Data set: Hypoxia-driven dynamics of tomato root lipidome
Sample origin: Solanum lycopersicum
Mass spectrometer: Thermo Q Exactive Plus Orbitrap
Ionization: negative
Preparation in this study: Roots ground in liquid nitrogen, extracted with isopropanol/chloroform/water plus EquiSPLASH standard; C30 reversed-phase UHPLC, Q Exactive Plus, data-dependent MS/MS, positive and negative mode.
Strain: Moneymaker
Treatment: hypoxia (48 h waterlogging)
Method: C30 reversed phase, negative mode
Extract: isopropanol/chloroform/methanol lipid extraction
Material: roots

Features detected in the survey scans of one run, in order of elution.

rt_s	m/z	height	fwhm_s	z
603	102.9305	7.3e4	45	-
603	115.9152	6.1e4	9	-
604	113.9875	4.6e5	33	-
604	112.9457	1.5e5	4	-
604	160.9344	9.5e4	26	-
604	115.9236	6.4e4	25	-
604	115.8791	6.1e4	17	-
604	764.4874	3.4e5	7	1
604	118.9228	3.1e5	17	-
604	618.4773	2.5e5	18	-
604	112.9808	1.2e5	6	-
605	257.9085	8.7e4	29	-
607	146.9222	8.4e4	5	-
607	113.9248	4.4e5	3	-
607	824.5449	1.8e5	14	1
607	112.9802	1.5e5	13	-
607	158.9896	1.0e5	13	-
607	619.4806	9.7e4	18	-
607	144.9164	6.1e4	16	-
607	158.9679	6.1e4	18	-
608	142.9278	4.1e5	7	-
608	682.4455	2.2e5	8	1
609	778.5027	1.1e5	7	1
609	800.5361	7.7e4	15	1
611	117.9177	2.9e5	26	-
611	920.5954	2.4e5	17	1
611	722.4769	2.0e5	8	1
611	121.0281	1.7e5	90	-
613	130.9277	1.5e5	10	-
614	112.9804	1.5e5	7	-
614	118.9255	1.3e5	12	-
614	112.9806	1.3e5	3	-
614	752.5237	1.1e5	7	1
614	523.3638	9.1e4	10	1
614	567.3905	6.9e4	6	1
615	113.0241	8.7e4	5	-
615	591.3516	6.8e4	6	-
616	729.4711	1.2e5	10	1
617	149.9357	3.8e5	15	-
617	160.9728	2.8e5	47	-
617	117.9177	2.4e5	4	-
617	112.9460	1.3e5	8	-
617	112.9804	1.2e5	12	-
617	793.5113	9.0e4	12	-
617	957.5793	6.8e4	13	1
617	816.5027	1.4e5	9	1
617	696.4613	8.2e4	6	-
618	564.4033	1.0e5	8	1
618	113.0230	1.8e5	12	-
618	131.9144	1.4e5	5	1
619	652.4562	3.2e5	13	1
619	815.4986	3.0e5	9	-
619	684.4612	2.1e5	6	1
619	744.5270	2.1e5	5	1
619	841.5135	1.9e5	5	1
619	717.4715	1.8e5	10	1
619	112.9883	1.8e5	39	-
619	129.0544	1.1e5	145	-
619	114.9885	1.0e5	40	-
619	158.9897	9.0e4	7	-
619	456.2187	7.6e4	10	1
619	127.0387	6.7e4	21	-
619	158.9813	6.0e4	11	-
620	776.5533	1.9e5	13	1
621	594.4352	1.3e5	5	1
621	248.9602	9.9e4	16	-
621	146.9221	1.0e5	7	-
622	526.4477	9.2e4	6	1
622	819.4998	6.5e4	4	1
623	877.2160	8.6e4	7	-
623	794.4977	7.1e4	8	1
624	878.2160	8.6e4	7	1
624	113.0238	6.4e4	3	-
626	116.9195	3.2e5	11	-
626	117.9350	2.0e5	3	-
628	887.5140	3.0e5	6	1
628	149.9357	2.9e5	4	-
628	933.5044	6.4e4	4	1
630	841.5134	1.7e5	6	1
630	117.9350	1.5e5	3	-
632	786.5294	4.9e5	17	1
633	112.9804	6.2e4	6	-
634	112.9800	7.2e4	3	-
634	764.5275	6.8e4	5	-
636	113.0234	8.7e4	4	-
637	836.5165	6.6e4	6	1
638	933.5043	2.0e5	6	1
638	877.2159	1.6e5	5	1
638	231.9313	1.4e5	24	-
638	112.9801	8.7e4	4	-
639	112.9803	7.8e4	6	-
639	113.9248	1.8e5	7	-
640	113.0227	1.2e5	6	-
642	798.5293	1.2e5	8	1
642	158.9897	7.8e4	11	-
643	117.9350	3.3e5	23	-
643	226.9780	1.8e5	7	-
643	100.9245	1.1e5	17	1
643	710.4767	1.0e5	40	-
643	200.8582	6.7e4	15	-
